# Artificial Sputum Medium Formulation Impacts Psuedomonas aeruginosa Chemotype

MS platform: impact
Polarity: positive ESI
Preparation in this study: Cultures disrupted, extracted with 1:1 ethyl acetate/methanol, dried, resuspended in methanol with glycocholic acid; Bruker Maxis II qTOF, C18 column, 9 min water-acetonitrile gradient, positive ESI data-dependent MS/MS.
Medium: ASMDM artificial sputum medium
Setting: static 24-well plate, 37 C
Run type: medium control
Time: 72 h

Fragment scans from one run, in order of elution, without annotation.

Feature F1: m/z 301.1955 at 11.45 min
+++ [above 30% of base peak] | 301.196
++ [10-30%] | 255.154
+ [below 10%] | 99.088 / 157.095 / 256.134 / 258.268

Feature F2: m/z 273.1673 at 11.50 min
+++ [above 30% of base peak] | 273.165
++ [10-30%] | 232.060
+ [below 10%] | 115.081 / 159.065

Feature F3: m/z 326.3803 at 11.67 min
+++ [above 30% of base peak] | 326.380
++ [10-30%] | 186.221
+ [below 10%] | 187.226 / 98.984 / 183.065 / 239.128 / 97.067 / 71.089 / 188.226 / 85.099 / 179.109 / 118.073 / 192.139 / 268.261

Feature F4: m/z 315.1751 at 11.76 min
+++ [above 30% of base peak] | 315.177
+ [below 10%] | 313.161 / 215.128 / 109.079 / 203.097 / 297.964 / 313.368 / 184.981 / 271.152 / 255.154 / 312.697 / 155.068 / 204.939 / 118.087

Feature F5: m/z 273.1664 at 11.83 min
+++ [above 30% of base peak] | 273.166 / 232.060
+ [below 10%] | 234.055 / 188.145 / 233.069

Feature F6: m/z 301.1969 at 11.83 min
+++ [above 30% of base peak] | 301.197
++ [10-30%] | 117.069
+ [below 10%] | 171.066 / 202.100 / 180.115 / 159.191 / 104.993 / 157.086 / 138.100 / 243.120 / 213.108 / 203.140

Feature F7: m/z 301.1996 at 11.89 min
+++ [above 30% of base peak] | 301.201
++ [10-30%] | 255.158
+ [below 10%] | 240.264 / 188.048 / 123.116 / 240.239 / 242.153

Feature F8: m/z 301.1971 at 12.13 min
+++ [above 30% of base peak] | 301.196
+ [below 10%] | 128.108 / 160.117 / 146.095 / 91.051 / 299.345 / 122.100 / 212.239

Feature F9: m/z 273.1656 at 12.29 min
+++ [above 30% of base peak] | 273.167
++ [10-30%] | 232.058
+ [below 10%] | 71.084 / 165.062 / 145.066 / 115.057 / 256.261

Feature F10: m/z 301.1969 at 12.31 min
+++ [above 30% of base peak] | 301.198
+ [below 10%] | 180.110 / 247.136 / 117.070 / 173.076 / 258.238

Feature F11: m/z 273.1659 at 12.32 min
+++ [above 30% of base peak] | 273.165 / 232.059
++ [10-30%] | 144.990
+ [below 10%] | 85.067 / 256.149 / 159.084 / 187.014 / 233.063

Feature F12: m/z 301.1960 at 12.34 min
+++ [above 30% of base peak] | 301.197
++ [10-30%] | 217.100 / 240.233
+ [below 10%] | 157.086 / 122.103 / 256.157 / 281.263 / 219.070 / 262.141 / 299.169

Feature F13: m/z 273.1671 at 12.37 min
+++ [above 30% of base peak] | 273.167
++ [10-30%] | 232.061
+ [below 10%] | 193.120 / 161.019 / 230.125 / 107.060 / 117.057

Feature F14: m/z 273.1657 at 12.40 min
+++ [above 30% of base peak] | 273.166
++ [10-30%] | 232.059
+ [below 10%] | 186.055 / 144.988 / 141.053 / 174.126 / 147.088 / 187.956 / 131.082

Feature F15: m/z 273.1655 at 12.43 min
+++ [above 30% of base peak] | 273.167
++ [10-30%] | 232.063 / 144.991
+ [below 10%] | 231.974 / 246.126 / 146.987 / 86.097 / 131.083

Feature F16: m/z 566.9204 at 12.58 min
+++ [above 30% of base peak] | 529.892 / 300.909
++ [10-30%] | 525.901 / 530.889 / 564.611 / 355.931 / 526.893 / 343.931 / 356.933 / 254.042 / 258.901 / 318.925 / 331.931 / 470.875

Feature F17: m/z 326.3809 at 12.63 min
+++ [above 30% of base peak] | 326.381
++ [10-30%] | 186.223
+ [below 10%] | 104.994 / 80.948 / 184.208 / 184.891 / 162.954 / 187.227 / 186.998 / 71.086 / 163.034 / 82.945 / 165.020 / 244.959

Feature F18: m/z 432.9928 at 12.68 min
+++ [above 30% of base peak] | 104.989 / 186.990
++ [10-30%] | 268.991
+ [below 10%] | 187.994

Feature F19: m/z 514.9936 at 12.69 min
+++ [above 30% of base peak] | 186.990 / 104.989 / 268.991
+ [below 10%] | 187.994 / 269.995

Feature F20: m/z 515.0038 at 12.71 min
+++ [above 30% of base peak] | 186.994 / 104.991 / 268.996
+ [below 10%] | 187.996 / 270.001

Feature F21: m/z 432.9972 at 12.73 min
+++ [above 30% of base peak] | 104.990 / 186.992
++ [10-30%] | 268.993
+ [below 10%] | 187.996

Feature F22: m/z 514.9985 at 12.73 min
+++ [above 30% of base peak] | 186.992 / 104.990 / 268.994
+ [below 10%] | 187.995 / 269.997 / 188.996

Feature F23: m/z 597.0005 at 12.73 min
+++ [above 30% of base peak] | 186.992 / 268.993 / 104.990
+ [below 10%] | 269.998 / 187.996 / 432.995 / 350.997

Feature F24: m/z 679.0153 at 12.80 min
+++ [above 30% of base peak] | 268.999 / 186.995
++ [10-30%] | 104.991 / 433.005 / 270.003
+ [below 10%] | 351.001 / 228.982 / 188.000 / 515.011

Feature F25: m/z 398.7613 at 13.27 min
+++ [above 30% of base peak] | 319.195 / 184.074
++ [10-30%] | 337.207 / 125.001 / 264.269 / 321.206 / 295.194 / 320.198 / 338.211
+ [below 10%] | 163.015 / 86.095 / 87.102 / 165.018 / 99.045
